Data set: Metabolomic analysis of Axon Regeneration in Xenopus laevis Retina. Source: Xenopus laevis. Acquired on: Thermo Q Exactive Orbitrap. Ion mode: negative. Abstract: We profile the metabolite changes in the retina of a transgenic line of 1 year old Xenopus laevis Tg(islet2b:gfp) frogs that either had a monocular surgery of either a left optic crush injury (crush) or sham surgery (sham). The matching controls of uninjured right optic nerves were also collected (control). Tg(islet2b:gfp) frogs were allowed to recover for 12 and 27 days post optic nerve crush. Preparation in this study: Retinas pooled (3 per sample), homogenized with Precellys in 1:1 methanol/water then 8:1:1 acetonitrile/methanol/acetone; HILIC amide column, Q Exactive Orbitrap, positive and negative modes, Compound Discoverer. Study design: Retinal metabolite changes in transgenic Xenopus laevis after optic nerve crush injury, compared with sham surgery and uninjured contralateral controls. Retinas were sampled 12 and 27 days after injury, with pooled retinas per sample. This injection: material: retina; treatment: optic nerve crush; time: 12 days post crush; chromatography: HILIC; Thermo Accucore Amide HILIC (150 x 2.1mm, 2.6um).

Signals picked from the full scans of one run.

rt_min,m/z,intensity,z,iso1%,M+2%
1.95,248.9605,3.0e4,-,-,-
1.95,199.8864,2.9e4,-,-,-
1.95,146.9650,2.7e4,-,-,-
1.95,129.0546,2.7e4,-,-,-
1.95,265.1479,2.4e4,-,-,-
1.95,498.2799,2.3e4,2,38,-
1.95,311.1688,2.2e4,-,-,-
1.95,300.0967,2.2e4,-,-,-
1.95,257.7681,2.2e4,-,-,-
1.95,98.9056,2.2e4,-,-,-
1.95,326.8300,1.9e4,-,-,-
1.95,236.7586,1.8e4,-,-,-
1.95,309.9585,1.8e4,-,-,-
1.95,316.9480,1.7e4,-,-,-
1.95,128.8770,1.7e4,-,-,-
1.95,174.8641,1.6e4,-,-,-
1.95,316.8012,1.6e4,-,-,-
1.95,148.9056,1.5e4,-,-,-
1.95,339.1999,1.5e4,-,-,-
1.95,250.8002,1.4e4,-,-,-
1.95,315.7341,1.4e4,-,-,-
1.95,225.8970,1.3e4,-,-,-
1.95,248.8869,1.2e4,-,-,-
1.95,197.9627,1.1e4,-,-,-
1.95,297.1530,1.1e4,-,-,-
1.95,436.0717,1.1e4,-,-,-
1.95,154.9227,1.1e4,-,-,-
1.95,171.8703,1.1e4,-,-,-
1.96,159.8686,2.5e5,-,-,-
1.96,191.8545,1.9e5,-,-,-
1.96,180.8779,1.9e5,-,-,-
1.96,139.0010,1.8e5,-,-,-
1.96,267.7482,1.3e5,-,-,-
1.96,146.9377,1.2e5,-,-,-
1.96,235.9259,1.1e5,-,-,-
1.96,186.0013,1.1e5,-,-,-
1.96,164.0040,1.0e5,-,-,-
1.96,135.9700,8.3e4,-,-,-
1.96,265.7502,7.8e4,-,-,-
1.96,269.7462,7.7e4,1,17,33
1.96,386.0748,7.5e4,1,13,-
1.96,594.3223,7.4e4,1,32,-
1.96,391.1891,5.8e4,-,-,-
1.96,209.8334,5.4e4,-,-,-
1.96,381.1602,4.1e4,-,-,-
1.96,165.9022,4.0e4,-,-,-
1.96,180.8756,2.8e4,-,-,-
1.96,144.8940,2.8e4,-,-,-
1.96,161.8749,2.7e4,-,-,-
1.96,183.8476,2.2e4,-,-,-
1.96,210.8669,1.8e4,-,-,-
1.96,438.2433,1.7e4,-,-,-
1.96,88.0027,1.7e4,-,-,-
1.96,152.9245,1.7e4,-,-,-
1.96,342.1196,1.5e4,-,-,-
1.96,484.2642,1.4e4,-,-,-
1.96,145.9408,1.4e4,-,-,-
1.96,432.0964,1.4e4,-,-,-
1.96,210.8837,1.3e4,-,-,-
1.96,276.7136,1.3e4,-,-,-
1.96,100.9038,1.3e4,-,-,-
1.96,789.4361,1.1e4,-,-,-
1.96,161.8644,1.1e4,-,-,-
1.96,220.0997,9.9e3,-,-,-
1.98,186.1031,4.0e5,-,-,-
1.98,148.0064,1.8e5,1,5,-
1.98,207.8363,1.6e5,-,-,-
1.98,201.8212,1.4e5,-,-,-
1.98,218.8169,1.1e5,-,-,-
1.98,224.8266,1.1e5,-,-,-
1.98,222.8295,9.8e4,-,-,-
1.98,220.8140,9.1e4,-,-,-
1.98,196.8108,9.0e4,-,-,-
1.98,233.8083,8.3e4,-,-,-
1.98,135.0748,8.2e4,-,-,-
1.98,158.8459,7.6e4,-,-,-
1.98,231.8103,5.9e4,-,-,-
1.98,141.8671,5.4e4,-,-,-
1.98,68.9944,5.1e4,-,-,-
1.98,121.9120,4.9e4,-,-,-
1.98,166.8324,4.8e4,-,-,-
1.98,159.8779,4.6e4,-,-,-
1.98,172.0926,4.2e4,-,-,-
1.98,178.9766,4.2e4,-,-,-
1.98,345.1835,4.1e4,-,-,-
1.98,132.8694,3.7e4,-,-,-
1.98,143.8642,3.2e4,-,-,-
1.98,226.8237,3.1e4,-,-,-
1.98,314.1125,2.8e4,-,-,-
1.98,222.8111,2.6e4,-,-,-
1.98,144.8926,2.4e4,-,-,-
1.98,112.9869,2.4e4,-,-,-
1.98,179.9021,2.2e4,-,-,-
1.98,167.9003,2.1e4,-,-,-
1.98,123.9103,2.1e4,-,-,-
1.98,194.9238,2.1e4,-,-,-
1.98,172.0269,2.0e4,-,-,-
1.98,173.0936,1.9e4,-,-,-
1.98,108.9344,1.9e4,-,-,-
1.98,172.1469,1.8e4,-,-,-
1.98,156.8727,1.7e4,-,-,-
1.98,185.8448,1.7e4,-,-,-
1.98,368.0842,1.7e4,-,-,-
1.98,362.9699,1.5e4,-,-,-
1.98,287.1515,1.5e4,-,-,-
1.98,172.1178,1.4e4,-,-,-
1.98,287.0781,1.3e4,-,-,-
1.98,208.9874,1.3e4,-,-,-
1.98,179.8400,1.3e4,-,-,-
1.98,144.9424,1.2e4,-,-,-
1.98,132.8700,1.2e4,-,-,-
1.98,311.6978,1.1e4,-,-,-
1.98,233.1124,1.1e4,-,-,-
1.98,209.0613,1.0e4,-,-,-
2.00,162.9815,1.6e5,-,-,-
2.00,244.9853,1.1e5,-,-,-
2.00,144.9908,8.4e4,-,-,-
2.00,194.9880,4.7e4,-,-,-
2.00,294.9822,2.5e4,-,-,-
2.00,80.9155,2.4e4,-,-,-
2.00,312.9729,1.6e4,-,-,-
2.07,193.8150,2.4e5,-,-,-
2.07,157.8714,1.5e5,-,-,-
2.07,257.8192,1.5e5,-,-,-
2.07,255.8221,1.5e5,-,-,-
2.07,372.1302,1.4e5,1,17,-
2.07,78.9175,8.8e4,-,-,-
2.07,172.0830,6.1e4,-,-,-
2.07,259.8163,4.5e4,-,-,-
2.07,362.1015,3.5e4,-,-,-
2.07,301.7694,3.2e4,-,-,-
2.07,378.1504,2.8e4,-,-,-
2.07,210.7831,2.0e4,-,-,-
2.07,297.8802,1.8e4,-,-,-
2.07,364.0984,1.1e4,-,-,-
2.09,124.9233,3.7e5,-,-,-
2.09,206.7889,1.9e5,-,-,-
2.09,204.7910,1.8e5,-,-,-
2.09,208.7861,1.2e5,-,-,-
2.09,135.9700,6.8e4,-,-,-
2.09,172.0067,2.6e4,-,-,-
2.09,240.7607,2.0e4,-,-,-
2.09,303.7666,1.7e4,-,-,-
2.09,202.7957,1.2e4,-,-,-
2.12,82.9527,9.5e4,-,-,-
2.14,254.0122,3.6e5,1,12,-
2.14,82.9529,3.3e5,-,-,-
2.14,285.7078,3.3e5,-,-,-
2.14,287.7054,3.1e5,-,-,-
2.14,107.9927,3.1e5,-,-,-
2.14,252.0142,3.1e5,1,13,-
2.14,245.7523,2.8e5,-,-,-
2.14,201.8212,2.4e5,-,-,-
2.14,157.8715,2.1e5,-,-,-
2.14,139.0009,2.1e5,-,-,-
2.14,205.8392,1.8e5,-,-,-
2.14,199.8231,1.7e5,-,-,-
2.14,283.7098,1.5e5,-,-,-
2.14,289.7029,1.1e5,-,-,-
2.14,137.0081,1.1e5,-,-,-
2.14,102.9556,9.5e4,-,-,-
2.14,135.9700,9.3e4,-,-,-
2.14,196.8108,8.2e4,-,-,-
2.14,232.1089,7.8e4,-,-,-
2.14,180.9724,7.2e4,-,-,-
2.14,329.6574,6.6e4,-,-,-
2.14,237.7649,6.5e4,-,-,-
2.14,331.6553,6.3e4,-,-,-
2.14,391.1891,6.2e4,-,-,-
2.14,381.1602,6.0e4,-,-,-
2.14,105.9592,5.3e4,-,-,-
2.14,200.8050,5.0e4,-,-,-
2.14,250.7388,4.4e4,-,-,-
2.14,345.1835,4.1e4,-,-,-
2.14,298.9431,3.9e4,-,-,-
2.14,156.0558,3.8e4,-,-,-
2.14,115.0025,3.8e4,-,-,-
2.14,118.0035,3.4e4,-,-,-
2.14,300.0967,3.2e4,-,-,-
2.14,333.6530,3.1e4,-,-,-
2.14,250.1116,3.1e4,-,-,-
2.14,258.9847,3.0e4,-,-,-
2.14,252.7366,2.9e4,-,-,-
2.14,236.0958,2.8e4,-,-,-
2.14,156.9956,2.8e4,-,-,-
2.14,307.9608,2.7e4,-,-,-
2.14,190.9569,2.4e4,-,-,-
2.14,190.0035,2.2e4,-,-,-
2.14,114.9887,2.2e4,-,-,-
2.14,345.1028,2.1e4,-,-,-
2.14,262.9760,1.8e4,-,-,-
2.14,222.0800,1.8e4,-,-,-
2.14,116.9274,1.7e4,-,-,-
2.14,249.7891,1.7e4,-,-,-
2.14,296.0593,1.6e4,-,-,-
2.14,110.9746,1.5e4,-,-,-
2.14,160.0066,1.5e4,-,-,-
2.14,335.6506,1.4e4,-,-,-
2.14,294.0615,1.2e4,-,-,-
2.14,154.9227,1.1e4,-,-,-
